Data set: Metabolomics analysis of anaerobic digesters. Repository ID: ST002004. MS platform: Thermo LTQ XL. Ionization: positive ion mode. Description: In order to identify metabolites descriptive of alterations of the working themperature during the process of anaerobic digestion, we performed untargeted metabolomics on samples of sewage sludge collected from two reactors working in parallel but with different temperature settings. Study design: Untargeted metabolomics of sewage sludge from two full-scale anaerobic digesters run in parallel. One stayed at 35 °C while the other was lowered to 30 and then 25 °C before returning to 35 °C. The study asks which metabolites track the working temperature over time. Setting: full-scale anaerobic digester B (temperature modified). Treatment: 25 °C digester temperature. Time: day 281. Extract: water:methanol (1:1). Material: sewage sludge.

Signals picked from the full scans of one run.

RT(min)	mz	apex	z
8.23	165.109	2.1e5	1
8.23	458.296	2.3e4	-
8.23	114.091	1.5e4	-
8.23	164.123	8.5e3	-
8.24	346.233	2.6e4	-
8.24	286.119	2.5e4	-
8.24	164.140	9.5e3	-
8.26	376.321	5.4e4	1
8.26	146.094	1.5e4	-
8.27	166.106	1.1e5	-
8.27	330.238	4.1e4	1
8.27	468.352	1.6e4	-
8.27	334.045	1.1e4	-
8.29	467.301	3.6e4	-
8.29	478.816	2.2e4	2
8.29	146.093	1.4e4	-
8.29	212.086	1.2e4	-
8.29	101.072	1.0e4	-
8.30	370.998	2.5e4	-
8.30	293.127	1.1e4	-
8.30	352.064	7.9e3	-
8.31	477.765	1.9e4	2
8.33	174.148	1.4e4	-
8.33	155.154	1.0e4	-
8.33	81.044	9.6e3	-
8.33	391.284	8.2e3	-
8.34	333.042	1.1e5	-
8.34	431.272	1.9e4	-
8.36	164.106	6.9e4	-
8.36	350.068	5.7e4	-
8.36	500.830	2.6e4	2
8.36	60.063	2.5e4	-
8.36	467.803	1.7e4	-
8.36	490.365	1.6e4	2
8.36	164.049	1.4e4	-
8.36	335.038	1.2e4	-
8.36	126.127	8.6e3	-
8.37	64.015	2.0e5	-
8.37	118.086	8.0e4	-
8.37	499.778	1.7e4	-
8.37	267.133	1.7e4	-
8.37	150.094	9.9e3	-
8.37	107.055	9.3e3	-
8.39	165.113	3.2e5	-
8.39	164.171	1.3e4	-
8.39	163.968	9.6e3	-
8.40	268.103	2.0e4	-
8.40	164.119	1.2e4	-
8.40	146.099	1.1e4	-
8.42	59.059	2.1e4	-
8.42	444.280	1.0e4	-
8.43	140.001	1.2e5	-
8.43	359.228	1.9e4	-
8.43	431.285	1.3e4	-
8.43	69.044	8.1e3	-
8.45	489.313	3.5e4	2
8.45	512.378	1.3e4	-
8.45	167.110	1.0e4	-
8.45	463.749	9.4e3	-
8.45	449.217	8.8e3	-
8.46	205.097	4.3e4	-
8.46	153.089	2.8e4	-
8.46	522.843	1.2e4	-
8.46	166.116	1.0e4	-
8.46	288.117	1.0e4	-
8.46	188.070	9.8e3	-
8.46	352.186	9.4e3	-
8.46	242.087	8.4e3	-
8.46	164.097	8.2e3	-
8.46	333.221	7.9e3	-
8.48	60.044	3.2e5	-
8.48	268.097	2.2e4	1
8.48	511.828	1.8e4	-
8.48	463.302	1.4e4	-
8.48	297.991	9.8e3	-
8.48	309.098	9.2e3	-
8.48	334.179	9.1e3	-
8.48	104.070	8.6e3	-
8.48	427.291	8.5e3	-
8.48	263.178	8.1e3	-
8.49	325.072	1.6e4	-
8.49	281.149	1.0e4	-
8.49	522.293	8.6e3	-
8.49	243.287	8.5e3	-
8.51	314.280	2.9e4	-
8.51	207.159	1.0e4	-
8.52	286.107	1.8e4	-
8.52	475.298	1.7e4	-
8.52	532.256	1.1e4	-
8.54	266.156	1.7e4	-
8.54	521.791	1.6e4	-
8.54	109.076	1.4e4	-
8.55	511.327	3.2e4	-
8.55	59.061	2.9e4	-
8.55	453.286	2.0e4	-
8.55	331.234	1.5e4	-
8.55	534.392	9.7e3	-
8.55	82.970	8.4e3	-
8.57	164.107	4.6e4	-
8.57	401.275	2.3e4	1
